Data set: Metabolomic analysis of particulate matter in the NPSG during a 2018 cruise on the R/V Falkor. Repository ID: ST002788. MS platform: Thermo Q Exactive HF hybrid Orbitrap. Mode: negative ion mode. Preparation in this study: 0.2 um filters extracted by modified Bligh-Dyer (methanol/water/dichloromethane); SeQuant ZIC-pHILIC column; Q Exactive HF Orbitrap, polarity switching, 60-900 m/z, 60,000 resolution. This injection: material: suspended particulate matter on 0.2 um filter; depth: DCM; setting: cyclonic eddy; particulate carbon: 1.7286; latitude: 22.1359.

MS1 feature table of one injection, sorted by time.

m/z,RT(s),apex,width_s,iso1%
166.050,57,1.1e5,10,-
140.965,58,4.1e5,162,-
227.396,58,2.1e5,12,-
111.044,58,1.7e5,30,-
290.133,58,1.3e5,17,-
301.129,59,1.6e5,18,-
359.172,59,9.8e4,11,-
101.034,60,1.7e5,43,-
169.086,60,1.6e5,14,-
389.182,60,1.4e5,21,-
150.055,60,1.4e5,11,-
125.060,60,1.3e5,40,-
61.009,61,1.7e5,32,-
227.202,61,1.5e5,23,-
149.046,61,1.5e5,15,-
199.097,61,1.5e5,33,-
60.016,61,1.4e5,25,-
114.935,62,5.5e5,6,-
215.165,62,1.3e5,9,-
76.990,62,1.3e5,12,-
239.140,63,1.4e5,12,-
305.125,64,1.2e5,6,-
89.023,64,1.1e5,20,-
85.999,64,8.9e4,11,-
261.135,65,1.1e5,17,-
336.328,66,1.6e5,31,-
247.119,66,1.4e5,24,-
405.213,66,1.1e5,6,-
82.040,67,5.4e5,11,-
68.013,67,4.7e5,9,-
82.029,67,4.3e5,9,-
65.997,67,4.3e5,7,-
136.051,67,4.1e5,11,-
124.051,67,3.9e5,6,-
66.009,67,3.4e5,10,-
111.055,67,2.6e5,18,-
110.035,67,2.5e5,11,-
147.067,67,2.5e5,6,-
133.051,67,2.3e5,6,-
198.078,67,1.6e5,6,-
111.019,67,1.5e5,43,-
202.073,67,1.3e5,8,-
373.187,67,1.5e5,14,-
117.018,68,1.6e5,13,-
124.998,68,1.3e5,18,-
285.135,68,9.6e4,31,-
345.156,69,1.5e5,12,-
114.935,70,6.4e5,6,-
277.166,70,1.5e5,16,-
363.167,70,1.5e5,11,-
263.114,70,1.2e5,32,-
60.869,71,5.1e5,9,-
243.087,71,1.5e5,59,-
191.092,71,1.2e5,18,-
151.039,71,1.0e5,12,-
127.075,71,1.0e5,6,-
231.124,71,9.7e4,14,-
227.393,72,2.0e5,12,-
200.173,72,1.3e5,20,-
119.034,72,1.3e5,38,-
171.067,73,4.3e5,18,-
157.051,74,3.3e5,7,-
65.997,75,3.1e5,16,-
99.019,75,2.0e5,5,-
108.056,75,1.1e5,7,-
114.935,76,5.5e5,7,-
158.008,76,1.5e5,26,-
260.122,76,1.3e5,14,-
205.160,76,9.8e4,18,-
68.013,77,3.9e5,6,-
134.035,77,3.7e5,22,-
110.035,77,2.2e5,17,-
198.078,77,2.0e5,16,-
229.144,77,1.9e5,28,-
96.056,77,1.9e5,14,-
202.073,77,1.4e5,9,-
216.089,77,1.4e5,9,-
471.944,77,1.2e5,7,-
61.027,78,2.9e5,7,-
146.071,78,1.7e5,19,-
405.213,78,1.2e5,9,-
222.915,79,1.2e5,12,-
319.140,79,1.2e5,48,-
137.035,79,9.5e4,7,-
122.035,79,2.9e5,17,-
349.187,79,1.1e5,13,-
231.124,79,9.8e4,5,-
560.876,80,2.4e5,68,-
60.957,80,2.1e5,5,-
389.183,80,1.3e5,17,-
92.024,81,6.3e5,15,-
105.045,81,5.0e5,21,-
130.040,81,5.0e5,11,-
107.043,81,4.0e5,19,-
61.017,81,3.5e5,12,-
138.066,81,2.5e5,17,-
144.056,81,2.4e5,12,-
61.010,81,2.2e5,13,-
93.008,81,2.0e5,18,-
95.024,81,1.9e5,16,-
